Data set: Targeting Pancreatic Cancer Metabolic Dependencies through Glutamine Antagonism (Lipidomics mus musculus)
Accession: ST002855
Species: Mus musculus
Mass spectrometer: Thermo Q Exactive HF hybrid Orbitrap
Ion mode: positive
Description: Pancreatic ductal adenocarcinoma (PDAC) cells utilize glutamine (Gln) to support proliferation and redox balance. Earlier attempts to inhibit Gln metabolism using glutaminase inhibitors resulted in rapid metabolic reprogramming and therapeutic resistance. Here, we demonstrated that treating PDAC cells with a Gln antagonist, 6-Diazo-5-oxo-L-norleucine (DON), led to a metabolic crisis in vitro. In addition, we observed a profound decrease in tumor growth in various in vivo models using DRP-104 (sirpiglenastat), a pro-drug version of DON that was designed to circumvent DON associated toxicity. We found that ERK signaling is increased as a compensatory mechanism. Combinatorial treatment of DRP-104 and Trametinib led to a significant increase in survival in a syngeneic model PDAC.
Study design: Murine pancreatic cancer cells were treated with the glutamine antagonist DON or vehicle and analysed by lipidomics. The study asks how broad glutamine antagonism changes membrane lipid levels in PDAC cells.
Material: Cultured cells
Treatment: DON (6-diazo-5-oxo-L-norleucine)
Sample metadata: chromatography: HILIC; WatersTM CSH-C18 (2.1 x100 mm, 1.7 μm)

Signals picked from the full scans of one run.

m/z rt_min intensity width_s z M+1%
547.280 2.25 1.7e4 7 1 36
396.332 2.25 1.3e4 9 - -
376.357 2.27 3.5e4 9 1 33
358.310 2.27 1.7e4 12 - -
570.421 2.29 5.6e4 8 1 28
555.890 2.29 5.2e4 5 - -
466.235 2.29 1.8e4 9 1 32
520.341 2.32 1.2e4 18 - -
526.395 2.34 4.7e4 9 1 23
454.329 2.34 3.5e4 10 1 24
540.447 2.34 1.4e4 14 1 35
678.479 2.34 1.3e4 12 1 37
380.331 2.36 4.5e4 8 1 29
482.369 2.36 2.4e4 9 1 28
403.941 2.36 1.7e4 7 - -
482.325 2.36 1.4e4 9 1 41
634.453 2.36 1.4e4 12 1 34
355.227 2.36 1.2e4 7 - -
380.256 2.40 4.1e4 36 - -
585.340 2.40 1.5e4 9 - -
355.303 2.43 5.9e4 9 1 21
496.421 2.43 2.2e4 13 1 19
419.275 2.43 1.6e4 29 - -
590.427 2.43 1.5e4 14 1 40
470.317 2.43 1.2e4 8 - -
597.937 2.45 3.6e4 13 1 20
480.345 2.45 2.6e4 10 1 35
461.358 2.45 2.6e4 23 1 31
425.287 2.45 2.0e4 25 - -
546.400 2.47 1.7e4 12 1 48
508.340 2.47 1.4e4 8 - -
374.342 2.51 6.3e4 8 1 22
376.357 2.51 3.3e4 6 1 32
430.286 2.51 3.0e4 6 - -
473.265 2.51 2.2e4 25 - -
452.394 2.51 1.7e4 9 - -
512.219 2.51 1.6e4 6 - -
502.374 2.51 1.5e4 9 - -
554.176 2.54 6.7e4 5 1 38
436.390 2.54 3.8e4 5 - -
445.322 2.54 3.8e4 7 1 27
355.070 2.54 2.4e4 12 1 35
400.319 2.54 1.9e4 12 1 29
360.326 2.56 1.4e5 13 1 25
400.342 2.58 1.8e4 9 - -
351.273 2.60 3.4e4 8 1 24
399.251 2.62 4.3e4 9 1 27
747.688 2.62 3.9e4 6 1 60
377.268 2.62 1.4e4 9 - -
973.833 2.62 1.3e4 6 1 60
795.698 2.62 1.3e4 5 1 58
941.844 2.62 1.2e4 5 - -
382.272 2.64 4.4e4 34 1 25
823.638 2.64 2.5e4 8 1 69
352.263 2.64 2.4e4 8 - -
614.484 2.64 1.2e4 38 - -
688.521 2.66 1.2e4 9 - -
644.495 2.68 1.8e4 9 1 35
528.337 2.71 1.1e5 8 1 38
578.906 2.71 2.4e4 8 - -
468.345 2.71 1.9e4 9 1 30
645.299 2.71 1.4e4 9 1 34
407.279 2.71 1.2e4 8 - -
518.322 2.73 6.9e4 9 1 21
583.324 2.73 4.5e4 9 1 30
601.335 2.73 3.3e4 9 1 28
376.357 2.73 3.3e4 8 1 33
600.468 2.73 2.8e4 9 1 31
623.317 2.73 2.5e4 8 1 47
537.916 2.73 1.3e4 8 - -
385.264 2.73 1.2e4 9 - -
526.314 2.75 1.8e4 8 1 32
426.358 2.75 1.7e4 9 - -
494.267 2.75 1.7e4 8 - -
510.261 2.75 1.3e4 8 1 31
399.243 2.75 1.2e4 8 - -
409.292 2.77 1.7e4 8 - -
387.310 2.77 1.6e4 7 - -
570.458 2.77 1.4e4 36 - -
783.024 2.77 1.2e4 8 - -
556.442 2.79 3.7e4 9 1 27
358.347 2.81 1.2e5 10 1 25
482.405 2.81 2.4e4 43 - -
494.361 2.81 1.4e4 9 - -
551.382 2.84 1.5e5 9 1 31
537.879 2.84 9.9e4 8 - -
528.393 2.84 6.3e4 9 - -
555.890 2.84 4.1e4 7 - -
597.937 2.84 3.4e4 7 - -
636.359 2.84 2.3e4 8 1 28
535.884 2.84 2.0e4 8 - -
354.243 2.84 1.9e4 7 - -
463.130 2.84 1.8e4 13 - -
485.113 2.84 1.6e4 10 1 38
544.338 2.86 6.8e4 8 1 27
512.416 2.86 4.7e4 8 1 24
353.266 2.86 2.2e4 7 - -
454.293 2.86 2.1e4 8 1 32
496.188 2.86 2.0e4 7 - -
633.385 2.86 1.4e4 8 - -
456.192 2.88 5.4e4 44 - -
468.390 2.90 6.1e4 9 1 28
375.251 2.90 2.7e4 10 1 30
578.411 2.90 2.0e4 10 1 42
429.261 2.90 1.3e4 10 - -
480.337 2.92 7.5e4 8 1 33
425.266 2.95 1.1e5 9 1 25
376.319 2.95 1.7e4 8 - -
424.363 2.97 6.3e4 8 1 21
403.284 2.97 2.9e4 8 1 35
446.219 2.97 1.8e4 8 1 28
394.353 2.97 1.6e4 18 1 20
441.241 2.97 1.3e4 9 1 32
524.273 2.97 1.3e4 9 - -
407.337 2.97 1.3e4 9 - -
480.309 2.99 7.5e4 9 1 27
502.291 2.99 1.9e4 8 1 26
377.326 2.99 1.5e4 31 - -
642.479 2.99 1.4e4 8 1 29
502.327 3.01 1.7e4 7 1 33
480.345 3.03 1.2e5 8 1 32
371.248 3.03 8.4e4 8 1 30
363.310 3.03 4.1e4 9 1 25
380.337 3.03 3.3e4 9 1 22
488.316 3.03 2.9e4 8 1 37
351.251 3.05 8.5e4 16 1 22
598.453 3.05 2.2e4 9 1 25
354.243 3.08 3.0e4 8 1 26
355.282 3.08 1.4e4 8 - -
465.188 3.08 1.2e4 7 - -
654.333 3.10 1.3e5 8 1 39
637.306 3.10 8.8e4 8 1 34
724.411 3.10 2.0e4 8 1 35
554.427 3.10 1.6e4 8 - -
408.362 3.12 6.4e4 8 1 41
695.359 3.12 3.9e4 8 1 45
738.426 3.12 1.6e4 7 1 38
659.288 3.12 1.3e4 7 1 41
355.217 3.12 1.2e4 8 - -
379.284 3.14 1.2e5 6 1 25
504.343 3.14 9.2e4 8 1 28
506.361 3.14 5.7e4 8 1 31
417.240 3.14 4.2e4 8 1 28
369.300 3.14 1.6e4 14 - -
361.273 3.14 1.5e4 6 - -
419.275 3.16 2.6e4 38 1 24
510.356 3.16 2.3e4 9 1 31
510.400 3.16 1.2e4 10 - -
438.298 3.18 1.4e5 8 1 22
376.357 3.18 3.6e4 8 1 27
460.280 3.18 2.8e4 9 - -
482.262 3.18 2.0e4 9 - -
402.358 3.18 1.4e4 9 - -
425.287 3.21 1.2e5 6 1 21
403.305 3.21 1.0e5 9 1 23
384.207 3.21 3.0e4 46 - -
490.410 3.21 2.2e4 9 1 49
372.251 3.21 2.1e4 6 - -
445.333 3.21 1.6e4 8 - -
512.219 3.23 6.0e4 8 1 39
446.317 3.23 2.9e4 8 1 35
359.248 3.23 2.6e4 9 - -
530.358 3.25 8.6e4 8 1 32
496.188 3.25 3.8e4 7 1 30
415.212 3.25 2.2e4 44 1 34
443.256 3.25 1.2e4 7 - -
615.336 3.25 1.2e4 8 - -
556.397 3.27 3.6e4 8 1 29
353.247 3.27 2.2e4 7 - -
377.266 3.29 7.7e4 12 1 18
462.296 3.29 6.0e4 7 1 29
484.278 3.29 3.9e4 7 1 28
569.255 3.29 1.4e4 7 - -
365.277 3.29 1.3e4 8 - -
464.314 3.32 5.6e4 9 1 25
409.350 3.32 2.8e4 13 1 32
486.296 3.32 1.6e4 8 - -
389.266 3.34 2.3e4 8 1 25
350.303 3.34 1.9e4 8 1 29
363.310 3.36 5.9e4 8 1 18
582.413 3.36 1.3e4 5 - -
358.368 3.36 1.3e4 7 - -
510.337 3.38 1.7e4 6 - -
488.311 3.42 7.4e4 5 - -
528.200 3.42 3.4e4 4 - -
779.738 3.49 1.4e5 6 - -
359.365 3.49 5.3e4 8 - -
526.431 3.49 4.9e4 12 - -
362.181 3.51 1.2e5 6 - -
411.308 3.51 6.3e4 14 - -
425.215 3.53 6.3e4 77 - -
456.192 3.53 5.3e4 52 - -
621.554 3.55 8.4e4 4 - -
381.300 3.55 7.0e4 6 - -
425.287 3.55 6.1e4 12 - -
677.458 3.60 6.1e4 11 - -
496.376 3.60 3.0e4 5 - -
415.212 3.60 2.6e4 109 - -
631.331 3.62 2.0e4 7 - -
628.500 3.62 1.7e4 5 1 38
570.458 3.62 1.4e4 59 - -
411.279 3.62 1.3e4 7 - -
411.094 3.62 1.3e4 71 - -
679.465 3.62 1.2e4 5 - -
546.353 3.64 1.2e5 7 1 29
474.250 3.66 6.0e4 7 1 22
407.210 3.66 2.8e4 110 - -
584.473 3.66 2.5e4 8 1 39
532.303 3.66 1.6e4 7 1 45
372.100 3.66 1.6e4 20 - -
554.176 3.69 5.5e4 8 1 33
503.328 3.69 1.9e4 9 1 24
383.276 3.69 1.9e4 7 - -
373.098 3.69 1.2e4 34 - -
550.387 3.71 8.9e4 7 1 29
372.287 3.71 8.5e4 7 1 21
540.447 3.73 3.1e4 8 1 34
355.282 3.73 1.7e4 7 - -
399.278 3.73 1.3e4 26 - -
397.292 3.75 1.3e5 7 1 21
357.300 3.75 5.2e4 5 1 21
375.310 3.75 5.1e4 7 1 18
454.328 3.75 1.4e4 22 - -
482.324 3.77 1.6e5 7 1 25
504.306 3.77 4.0e4 7 1 26
416.050 3.77 3.5e4 7 - -
526.288 3.77 3.1e4 7 1 22
418.048 3.77 1.6e4 5 - -
419.256 3.79 3.9e4 7 1 22
407.399 3.79 3.2e4 7 1 28
363.289 3.79 1.2e4 5 - -
437.324 3.79 1.2e4 14 - -
399.308 3.82 7.5e4 10 1 19
496.421 3.82 5.1e4 8 1 24
440.364 3.82 4.6e4 5 1 28
469.415 3.82 1.8e4 5 1 40
353.246 3.82 1.3e4 10 - -
429.298 3.84 3.7e4 7 1 35
377.326 3.84 2.3e4 8 1 21
390.184 3.84 1.8e4 109 - -
407.315 3.84 1.8e4 5 - -
462.362 3.84 1.3e4 98 - -
397.342 3.84 1.2e4 7 - -
452.394 3.88 6.1e4 7 1 20
628.195 3.88 2.9e4 5 1 41
371.326 3.88 2.2e4 8 1 25
537.916 3.88 1.5e4 7 - -
457.350 3.90 2.0e4 101 1 18
383.328 3.93 1.4e4 9 - -
539.384 3.95 4.8e4 7 1 29
425.324 3.95 2.2e4 7 - -
508.376 3.97 7.7e4 7 1 28
353.266 3.97 7.3e4 7 - -
408.368 3.97 3.9e4 5 1 19
461.285 3.97 3.4e4 38 - -
395.256 3.97 3.4e4 8 1 26
391.342 3.97 2.9e4 7 - -
735.575 3.97 2.8e4 5 - -
499.231 3.97 2.3e4 7 - -
464.260 3.97 2.3e4 5 - -
357.300 3.97 1.7e4 7 - -
521.213 3.97 1.3e4 5 - -
351.251 3.99 3.2e4 21 - -
365.389 4.01 5.6e4 7 1 24
365.222 4.01 2.6e4 7 - -
444.380 4.01 2.5e4 8 1 30
408.309 4.01 1.9e4 7 - -
363.287 4.04 1.3e5 13 1 20
560.400 4.04 4.8e4 7 1 42
436.394 4.04 2.7e4 8 1 37
387.280 4.06 1.3e5 7 1 28
417.298 4.06 1.6e4 5 - -
446.348 4.06 1.3e4 7 - -
670.310 4.08 2.4e4 7 1 31
653.283 4.08 1.5e4 5 - -
360.326 4.10 4.4e4 14 1 28
532.374 4.10 2.7e4 7 - -
711.336 4.10 1.4e4 7 - -
483.381 4.12 4.4e4 7 1 39
443.389 4.12 2.9e4 5 - -
425.378 4.12 2.7e4 5 1 25
519.452 4.12 2.1e4 5 - -
681.239 4.12 1.7e4 5 - -
413.337 4.12 1.4e4 6 - -
538.387 4.12 1.2e4 5 - -
511.283 4.14 1.7e5 6 1 31
369.352 4.14 1.1e5 6 1 32
552.310 4.14 7.2e4 6 1 33
596.261 4.14 6.1e4 6 1 31
631.232 4.14 2.9e4 8 1 44
593.286 4.14 2.9e4 5 1 33
569.242 4.14 2.7e4 5 - -
492.264 4.14 2.3e4 109 - -
654.219 4.14 2.1e4 8 - -
500.322 4.14 1.6e4 39 1 30
527.257 4.14 1.5e4 5 - -
653.214 4.14 1.5e4 5 - -
571.238 4.14 1.2e4 5 - -
394.274 4.14 1.2e4 4 - -
413.266 4.17 9.5e4 47 - -
466.329 4.17 9.0e4 7 1 26
693.490 4.17 3.6e4 8 1 59
488.311 4.17 1.8e4 7 1 33
369.384 4.17 1.6e4 7 - -
510.293 4.17 1.4e4 5 - -
450.341 4.19 1.3e4 38 - -
430.390 4.19 1.2e4 9 - -
717.490 4.21 1.7e4 8 1 51
405.298 4.25 4.4e4 18 1 28
444.380 4.25 3.3e4 7 - -
408.309 4.25 1.5e4 8 - -
468.345 4.30 8.0e4 8 1 24
432.332 4.30 4.9e4 38 - -
480.347 4.30 2.4e4 7 1 38
490.327 4.30 2.0e4 8 1 26
512.309 4.30 1.4e4 5 - -
410.306 4.30 1.2e4 5 - -
371.326 4.32 3.1e4 8 1 16
414.270 4.32 2.6e4 39 1 20
510.437 4.32 1.3e4 5 - -
372.319 4.34 5.4e4 38 - -
381.298 4.34 5.2e4 7 1 21
383.363 4.34 2.2e4 8 1 29
358.368 4.34 1.7e4 7 - -
384.359 4.34 1.5e4 5 - -
408.368 4.36 1.4e5 7 1 22
429.298 4.36 7.4e4 7 1 22
393.420 4.36 1.8e4 7 - -
373.331 4.36 1.6e4 5 - -
533.273 4.36 1.2e4 5 - -
355.368 4.41 1.6e5 8 1 24
907.350 4.43 5.8e4 7 1 67
943.422 4.43 5.5e4 7 1 67
972.473 4.43 1.5e4 5 1 85
923.325 4.43 1.4e4 5 - -
449.338 4.45 4.8e4 39 - -
434.384 4.47 9.8e4 7 1 28
455.313 4.47 4.4e4 8 1 28
379.238 4.47 2.0e4 5 - -
374.303 4.49 5.1e4 7 - -
544.379 4.49 2.8e4 7 1 44
478.389 4.49 2.4e4 34 1 50
410.374 4.49 1.2e4 7 - -
597.937 4.51 1.7e5 5 1 20
533.885 4.51 1.2e5 5 1 21
578.906 4.51 1.1e5 5 1 14
393.297 4.51 9.2e4 39 1 25
537.916 4.51 6.3e4 5 - -
593.942 4.51 5.1e4 5 - -
421.234 4.51 4.8e4 7 1 22
593.906 4.51 3.9e4 5 - -
553.895 4.51 3.8e4 5 - -
574.912 4.51 3.7e4 5 - -
595.943 4.51 2.9e4 5 - -
576.910 4.51 2.1e4 8 - -
531.890 4.51 2.0e4 5 - -
551.896 4.51 1.8e4 7 - -
694.493 4.51 1.7e4 8 - -
619.883 4.51 1.2e4 13 - -
426.337 4.54 1.5e4 5 - -
497.374 4.58 1.5e4 8 1 31
386.374 4.62 9.6e4 7 1 19
628.195 4.62 6.2e4 7 1 51
677.617 4.62 4.4e4 5 1 48
366.277 4.62 3.9e4 7 1 36
669.222 4.62 1.6e4 7 1 42
388.342 4.62 1.2e4 34 - -
504.338 4.65 1.3e4 7 - -
552.403 4.69 2.6e4 8 1 31
475.390 4.69 1.6e4 5 - -
578.418 4.73 2.0e4 7 1 33
383.214 4.73 1.7e4 9 - -
459.201 4.73 1.2e4 10 - -
369.348 4.76 3.8e4 7 1 29
369.300 4.76 1.9e4 9 - -
478.178 4.76 1.8e4 33 - -
427.340 4.78 1.6e4 8 - -
353.305 4.78 1.3e4 9 - -
555.890 4.80 1.6e5 8 1 18
578.906 4.80 8.0e4 9 1 21
411.308 4.80 7.3e4 10 1 25
535.884 4.80 6.5e4 8 - -
537.916 4.80 4.7e4 9 1 14
415.273 4.80 3.8e4 7 - -
424.264 4.80 3.1e4 7 - -
553.894 4.80 3.0e4 9 - -
459.236 4.80 2.9e4 7 1 28
361.269 4.80 2.5e4 7 - -
619.919 4.80 2.2e4 12 - -
729.564 4.80 2.1e4 7 1 50
576.910 4.80 2.0e4 9 - -
415.397 4.80 1.9e4 7 - -
497.276 4.80 1.6e4 7 - -
397.246 4.80 1.6e4 5 - -
421.290 4.80 1.4e4 5 - -
426.218 4.80 1.3e4 18 - -
383.313 4.82 1.6e5 5 1 21
361.331 4.82 7.6e4 7 - -
355.261 4.82 4.9e4 8 1 25
566.196 4.82 2.1e4 7 1 31
